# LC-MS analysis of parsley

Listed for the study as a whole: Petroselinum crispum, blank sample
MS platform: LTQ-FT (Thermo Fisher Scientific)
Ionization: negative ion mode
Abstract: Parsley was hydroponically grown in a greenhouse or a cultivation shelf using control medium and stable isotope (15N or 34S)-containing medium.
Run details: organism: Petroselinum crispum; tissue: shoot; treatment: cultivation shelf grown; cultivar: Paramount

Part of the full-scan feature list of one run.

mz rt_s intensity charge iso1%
1080.288 2720 1.0e5 2 146
1051.268 2720 9.4e4 2 129
1362.866 2720 7.2e4 - -
489.198 2720 6.9e4 - -
605.188 2720 5.9e4 - -
1061.299 2720 4.6e4 2 124
1227.418 2720 4.6e4 - -
591.266 2720 4.2e4 1 35
981.327 2722 1.0e5 1 65
1333.343 2722 7.0e4 2 119
1127.651 2722 5.0e4 - -
1122.375 2722 4.9e4 - -
561.637 2722 2.6e4 - -
520.341 2722 2.5e4 - -
847.722 2722 2.2e4 - -
565.146 2724 9.6e4 - -
614.170 2724 6.3e4 - -
561.199 2724 6.1e4 - -
552.754 2724 4.7e4 - -
611.609 2724 2.2e4 - -
847.221 2726 7.4e4 - -
690.932 2726 5.6e4 - -
1129.798 2726 5.0e4 - -
518.840 2726 4.7e4 - -
606.191 2726 2.8e4 - -
1169.333 2728 1.0e5 1 58
1163.261 2728 9.1e4 1 61
673.227 2728 4.7e4 - -
1127.242 2728 4.2e4 - -
839.173 2728 4.0e4 - -
1348.941 2728 3.5e4 - -
845.189 2728 2.6e4 2 81
564.723 2728 2.4e4 - -
957.325 2728 2.2e4 - -
1131.300 2728 2.2e4 - -
1127.218 2728 2.2e4 1 65
609.133 2730 1.0e5 1 34
614.158 2730 4.7e4 - -
669.239 2730 4.3e4 - -
1381.827 2730 3.8e4 - -
